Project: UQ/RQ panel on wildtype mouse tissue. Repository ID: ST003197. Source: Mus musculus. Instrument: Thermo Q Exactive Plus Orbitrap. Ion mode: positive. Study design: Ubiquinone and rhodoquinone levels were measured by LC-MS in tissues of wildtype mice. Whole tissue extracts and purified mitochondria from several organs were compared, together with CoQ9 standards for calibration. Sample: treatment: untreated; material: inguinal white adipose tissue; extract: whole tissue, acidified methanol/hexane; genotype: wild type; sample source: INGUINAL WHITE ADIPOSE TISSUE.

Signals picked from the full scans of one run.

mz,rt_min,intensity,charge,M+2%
902.8,5.23,1.8e5,1,-
876.8,5.24,2.3e5,-,-
850.8,5.24,1.1e5,1,-
943.7,5.25,1.9e5,-,-
942.8,5.25,1.6e5,-,-
963.7,5.25,1.4e5,1,-
603.5,5.27,1.4e5,-,-
879.7,5.28,9.3e4,-,-
636.6,5.28,5.8e4,-,-
875.8,5.28,5.7e4,-,-
620.6,5.28,5.2e4,1,-
618.6,5.29,5.1e4,1,-
686.3,5.30,2.6e5,-,-
602.5,5.30,1.3e5,-,-
684.2,5.31,1.2e6,-,-
847.7,5.31,1.3e5,-,-
848.7,5.31,1.1e5,1,-
830.7,5.31,9.3e4,1,-
869.7,5.32,1.6e6,1,-
911.7,5.32,1.0e6,-,-
859.7,5.32,1.8e5,-,-
757.6,5.32,5.0e4,1,-
864.8,5.33,9.4e5,1,20
684.2,5.34,1.8e6,1,1
686.2,5.34,9.1e5,1,18
687.2,5.34,4.2e5,1,17
601.5,5.34,4.1e5,1,-
705.1,5.34,1.8e5,1,-
874.8,5.34,1.3e5,-,-
707.1,5.34,9.9e4,1,24
837.6,5.34,4.8e4,-,-
817.7,5.34,4.8e4,-,-
895.7,5.35,2.6e6,1,-
921.8,5.35,1.5e6,1,-
890.8,5.35,1.5e6,-,-
911.7,5.35,1.4e6,1,-
937.7,5.35,8.5e5,1,-
916.8,5.35,8.0e5,-,-
885.7,5.35,8.0e5,-,-
881.7,5.35,4.3e5,1,-
838.8,5.35,2.3e5,1,-
612.6,5.35,6.9e4,-,-
614.6,5.35,6.1e4,-,-
638.7,5.35,5.2e4,1,-
855.7,5.36,7.1e5,1,18
843.7,5.36,3.9e5,1,18
615.6,5.36,3.0e5,1,-
603.5,5.36,1.6e5,-,-
600.5,5.36,8.8e4,-,-
602.5,5.37,1.1e5,-,-
861.7,5.37,5.5e4,-,-
918.8,5.38,3.4e5,-,-
829.7,5.39,1.8e5,-,-
947.8,5.39,7.2e4,1,-
631.6,5.39,5.3e4,1,-
628.4,5.40,9.6e4,1,-
893.7,5.41,1.1e6,-,-
862.8,5.41,4.7e5,1,-
867.7,5.43,7.9e5,1,-
864.8,5.43,5.1e5,-,-
685.4,5.43,1.0e5,-,-
989.7,5.43,5.3e4,1,-
919.7,5.44,9.5e5,1,-
910.7,5.44,4.7e5,-,-
883.7,5.44,4.4e5,-,-
650.6,5.44,1.6e5,-,-
836.7,5.44,1.1e5,1,-
634.6,5.44,8.4e4,1,-
893.7,5.45,1.4e6,1,-
888.8,5.45,7.0e5,1,-
891.8,5.45,3.3e5,-,-
721.6,5.45,5.0e4,-,-
857.7,5.46,1.0e5,-,-
930.8,5.46,7.5e4,1,-
699.6,5.46,7.1e4,1,10
617.5,5.46,6.8e4,1,-
940.7,5.47,2.4e5,-,-
843.7,5.47,1.9e5,-,-
632.6,5.47,1.4e5,1,-
951.7,5.47,1.1e5,1,-
651.7,5.47,7.0e4,1,-
965.7,5.48,3.7e5,1,-
944.8,5.48,2.7e5,1,-
949.7,5.48,1.8e5,1,-
904.8,5.48,1.4e5,1,-
852.8,5.50,5.7e4,-,-
878.8,5.51,1.2e5,1,27
601.5,5.54,2.6e5,1,-
866.8,5.55,1.5e5,-,-
876.8,5.56,1.0e5,1,-
875.8,5.56,8.6e4,-,-
816.7,5.56,7.4e4,1,23
889.7,5.57,3.2e5,1,-
837.6,5.57,9.5e4,1,-
811.6,5.57,6.4e4,1,-
821.7,5.57,5.1e4,1,-
857.8,5.58,1.0e5,-,-
899.7,5.59,4.4e5,1,-
873.7,5.59,2.4e5,1,-
847.7,5.59,8.1e4,1,-
915.7,5.60,5.7e5,1,-
850.8,5.60,5.1e4,-,-
871.7,5.61,7.5e5,-,-
785.6,5.61,5.8e4,-,-
849.8,5.61,5.7e4,-,-
612.6,5.63,6.6e4,1,-
897.8,5.64,1.3e6,1,-
923.8,5.64,7.7e5,1,-
603.5,5.64,2.4e5,1,-
602.5,5.64,9.3e4,-,-
892.8,5.65,6.0e5,-,-
883.8,5.65,1.1e5,1,-
849.8,5.65,5.8e4,-,-
872.7,5.66,4.5e5,-,-
866.8,5.66,3.7e5,-,-
918.8,5.66,3.5e5,-,-
601.5,5.66,2.6e5,1,-
857.8,5.66,1.3e5,-,-
845.7,5.66,9.6e4,1,-
887.7,5.68,3.5e5,-,-
680.5,5.69,7.0e4,-,-
916.8,5.70,2.3e5,1,-
845.7,5.71,7.8e4,-,-
890.8,5.73,3.8e5,1,-
921.8,5.74,7.0e5,1,-
912.7,5.74,3.0e5,-,-
903.7,5.74,4.9e4,1,-
864.8,5.75,1.9e5,1,-
944.8,5.75,4.9e4,-,-
916.7,5.78,1.8e5,-,-
603.5,5.78,1.0e5,-,-
866.8,5.78,5.2e4,-,-
967.7,5.79,4.2e5,1,-
951.7,5.81,2.8e5,1,-
946.8,5.81,2.4e5,1,29
941.7,5.82,5.7e5,1,-
925.7,5.82,3.7e5,1,-
612.6,5.84,7.0e4,-,-
844.7,5.86,1.3e5,-,-
603.5,5.87,1.3e5,-,-
879.8,5.87,5.3e4,-,-
849.7,5.88,2.2e5,-,-
600.5,5.88,5.7e4,-,-
901.7,5.90,7.5e5,1,21
844.7,5.90,2.3e5,1,24
818.7,5.91,8.5e4,1,24
896.8,5.92,7.0e5,-,-
823.7,5.92,9.9e4,1,19
917.7,5.94,1.1e6,1,-
870.8,5.94,5.1e5,-,-
865.7,5.94,3.8e5,1,-
760.2,5.94,3.5e5,1,-
876.7,5.94,3.3e5,-,-
839.7,5.94,1.6e5,1,-
850.7,5.94,1.5e5,1,18
879.8,5.94,7.4e4,1,-
601.5,5.94,6.7e4,1,-
890.8,5.95,7.0e4,-,-
797.7,5.95,6.0e4,1,-
891.7,5.97,8.5e5,1,-
875.7,5.97,5.5e5,-,-
813.6,5.97,7.5e4,1,-
853.7,5.97,6.8e4,-,-
779.2,5.97,6.7e4,-,-
612.6,5.97,6.5e4,-,-
780.2,5.97,5.4e4,1,-
877.7,5.98,1.2e5,-,-
758.2,5.99,8.2e5,1,-
760.2,5.99,4.9e5,1,25
865.7,6.00,1.8e5,-,-
640.6,6.03,8.7e4,-,-
949.8,6.04,7.2e4,1,-
943.7,6.08,4.1e5,1,-
923.8,6.08,3.8e5,1,-
927.7,6.08,2.8e5,1,-
920.8,6.09,5.0e4,-,-
610.6,6.10,6.4e4,-,-
612.6,6.11,5.1e4,1,-
906.7,6.12,8.9e4,-,-
640.6,6.14,1.2e5,1,11
880.7,6.15,8.5e4,-,-
863.7,6.15,7.7e4,1,-
858.8,6.15,6.4e4,1,-
890.7,6.15,5.7e4,-,-
853.7,6.16,5.3e4,1,-
603.5,6.17,8.8e4,-,-
640.6,6.18,1.2e5,-,-
610.6,6.18,7.1e4,1,-
668.6,6.19,1.5e5,-,-
969.7,6.20,2.1e5,-,-
955.8,6.20,5.3e4,-,-
948.8,6.21,9.3e4,1,-
953.8,6.23,1.5e5,1,-
970.7,6.23,1.4e5,1,-
612.6,6.24,5.7e4,-,-
601.5,6.25,1.1e5,-,-
874.8,6.26,9.3e4,-,-
851.7,6.27,1.4e5,-,-
872.8,6.28,5.6e5,-,-
919.7,6.29,1.6e6,1,-
903.7,6.29,7.2e5,1,21
898.8,6.30,6.9e5,1,26
601.5,6.30,2.1e5,1,-
602.5,6.30,9.1e4,-,-
881.8,6.30,5.9e4,1,-
638.6,6.31,5.1e4,-,-
846.8,6.32,2.9e5,1,22
872.8,6.33,6.8e5,1,24
855.8,6.33,7.3e4,1,-
893.7,6.37,1.3e6,1,-
877.7,6.37,7.4e5,1,20
867.7,6.37,5.1e5,1,-
851.7,6.37,3.1e5,1,21
668.6,6.37,9.2e4,-,-
612.6,6.37,6.0e4,-,-
820.7,6.38,8.9e4,1,19
638.6,6.39,5.9e4,-,-
825.7,6.41,1.2e5,1,16
841.7,6.42,2.0e5,1,29
668.6,6.42,1.1e5,-,-
603.5,6.42,7.4e4,-,-
696.7,6.43,8.5e4,-,-
663.5,6.46,1.7e5,-,-
603.5,6.46,8.1e4,-,-
610.6,6.46,5.9e4,-,-
943.7,6.46,5.1e4,-,-
668.6,6.47,1.5e5,-,-
955.8,6.48,5.4e4,1,-
638.6,6.49,9.8e4,-,-
610.6,6.51,5.7e4,1,-
612.6,6.51,5.5e4,-,-
685.4,6.52,7.2e4,1,-
929.8,6.54,1.3e5,1,-
610.6,6.54,5.2e4,-,-
945.7,6.55,1.7e5,1,-
697.7,6.55,5.3e4,-,-
696.7,6.58,1.1e5,-,-
610.6,6.58,6.3e4,1,-
907.7,6.59,2.7e5,1,-
612.6,6.59,7.3e4,-,-
886.8,6.61,6.4e4,1,-
881.7,6.62,2.3e5,1,-
865.7,6.62,1.7e5,1,-
860.8,6.62,8.9e4,1,-
880.6,6.62,5.4e4,-,-
668.6,6.63,1.8e5,-,-
638.6,6.64,1.4e5,1,-
697.7,6.65,6.8e4,-,-
669.6,6.66,8.8e4,1,-
855.7,6.66,8.2e4,1,-
839.7,6.66,6.7e4,1,-
685.4,6.66,6.1e4,1,-
696.7,6.68,1.6e5,-,-
874.8,6.70,9.4e4,1,-
666.6,6.71,7.4e4,-,-
601.5,6.71,7.0e4,-,-
876.8,6.75,5.1e4,-,-
905.8,6.78,5.8e5,1,-
900.8,6.78,4.8e5,1,24
832.2,6.78,1.0e5,-,-
947.7,6.78,8.1e4,1,-
921.7,6.79,1.0e6,1,-
603.5,6.79,1.1e5,1,8
602.5,6.79,8.5e4,-,-
612.6,6.80,5.8e4,-,-
620.4,6.80,5.2e4,-,-
874.8,6.82,5.3e5,1,21
895.7,6.83,1.1e6,1,-
879.8,6.83,6.9e5,1,20
833.2,6.83,2.2e5,1,-
601.5,6.83,1.8e5,1,-
853.7,6.84,2.0e5,-,-
832.2,6.86,3.5e5,1,-
834.2,6.86,2.4e5,1,25
848.8,6.87,1.7e5,1,19
612.6,6.90,4.8e4,-,-
827.7,6.91,7.2e4,-,-
853.7,6.92,3.6e5,1,18
869.7,6.93,4.1e5,1,28
663.5,6.93,1.2e5,1,-
843.7,6.94,8.5e4,1,-
827.7,6.94,7.2e4,1,-
601.5,6.95,5.4e4,-,-
915.7,6.98,7.6e4,-,-
612.6,6.98,5.2e4,-,-
915.7,7.03,6.8e4,-,-
905.8,7.08,6.0e4,-,-
915.7,7.09,6.5e4,-,-
888.8,7.15,5.8e4,-,-
881.7,7.17,8.0e4,-,-
685.4,7.17,5.2e4,-,-
883.7,7.21,1.8e5,-,-
907.7,7.21,1.5e5,-,-
915.7,7.21,7.1e4,-,-
685.4,7.21,5.9e4,1,-
857.7,7.21,5.0e4,-,-
857.7,7.26,4.7e4,1,-
915.7,7.27,8.5e4,-,-
685.4,7.27,6.1e4,-,-
680.5,7.27,5.5e4,-,-
902.8,7.33,1.4e5,-,-
876.8,7.35,9.0e4,1,-
949.8,7.36,1.0e5,1,-
678.5,7.36,6.5e4,-,-
902.8,7.38,2.2e5,1,24
923.8,7.39,5.3e5,1,-
907.8,7.39,4.0e5,1,-
603.5,7.39,1.5e5,1,14
881.8,7.42,4.3e5,-,-
876.8,7.42,2.3e5,1,-
899.7,7.42,1.5e5,-,-
883.8,7.42,6.8e4,-,-
882.8,7.46,2.7e5,-,-
900.7,7.46,5.7e4,-,-
897.7,7.47,6.0e5,1,-
612.6,7.47,5.3e4,-,-
850.8,7.50,6.9e4,1,16
871.7,7.56,2.0e5,1,25
855.8,7.56,1.6e5,1,18
876.8,7.56,1.1e5,-,-
612.6,7.57,6.7e4,1,18
685.4,7.57,5.9e4,-,-
612.6,7.60,5.3e4,-,-
881.8,7.62,1.1e5,1,-
915.7,7.64,9.0e4,-,-
612.6,7.65,6.7e4,1,-
615.6,7.66,5.6e4,-,-
620.4,7.70,5.0e4,1,-
612.6,7.74,5.5e4,-,-
603.5,7.81,7.1e4,1,-
612.6,7.81,6.5e4,1,-
615.6,7.81,4.9e4,-,-
915.7,7.82,8.1e4,-,-
615.6,7.85,4.9e4,-,-
680.5,7.88,5.4e4,-,-
685.4,7.91,6.0e4,-,-
612.6,7.95,5.8e4,1,-
615.6,8.01,4.8e4,-,-
612.6,8.03,7.8e4,-,-
915.7,8.03,7.2e4,-,-
603.5,8.03,6.9e4,-,-
603.5,8.05,6.7e4,-,-
685.5,8.05,4.9e4,-,-
908.3,8.06,1.0e5,-,-
685.4,8.06,5.7e4,-,-
615.6,8.06,5.3e4,-,-
915.7,8.08,7.6e4,-,-
909.3,8.08,6.1e4,1,-
907.3,8.08,1.1e5,-,-
680.5,8.08,6.1e4,-,-
612.6,8.10,6.1e4,-,-
906.3,8.11,1.2e5,-,-
680.5,8.12,5.6e4,-,-
951.8,8.13,5.0e4,-,-
612.6,8.13,6.2e4,-,-
685.5,8.13,5.1e4,-,-
915.7,8.14,7.5e4,-,-
603.5,8.14,6.7e4,-,-
915.7,8.17,8.1e4,1,-
603.5,8.17,7.8e4,1,-
612.6,8.17,6.6e4,1,-
905.7,8.17,9.4e4,-,-
938.7,8.17,7.3e4,-,-
680.5,8.18,7.6e4,-,-
603.5,8.19,7.5e4,-,-
915.7,8.19,7.7e4,-,-
926.8,8.19,8.8e4,-,-
909.8,8.20,6.9e4,-,-
612.6,8.21,6.9e4,-,-
925.8,8.23,1.4e5,-,-
679.5,8.23,4.9e4,-,-
680.5,8.24,8.0e4,-,-
615.6,8.27,5.3e4,-,-
915.7,8.28,8.1e4,-,-
612.6,8.28,6.1e4,1,-
685.4,8.28,5.2e4,1,-
915.7,8.29,6.0e4,-,-
603.5,8.30,7.3e4,-,-
915.7,8.30,8.0e4,-,-
612.6,8.30,5.6e4,-,-
899.8,8.32,7.1e4,-,-
603.5,8.33,6.5e4,-,-
915.7,8.36,6.8e4,-,-
685.4,8.38,5.1e4,-,-
612.6,8.38,5.4e4,-,-
615.6,8.38,5.0e4,-,-
615.6,8.42,5.1e4,-,-
603.5,8.43,6.2e4,-,-
603.5,8.45,6.2e4,1,-
612.6,8.46,5.6e4,1,-
615.6,8.46,5.0e4,-,-
615.6,8.48,5.2e4,-,-
612.6,8.49,5.6e4,-,-
915.7,8.52,8.1e4,-,-
603.5,8.52,6.1e4,-,-
612.6,8.52,6.0e4,1,-
915.7,8.56,7.1e4,-,-
685.4,8.56,5.8e4,-,-
615.6,8.57,5.2e4,-,-
612.6,8.58,6.4e4,1,-
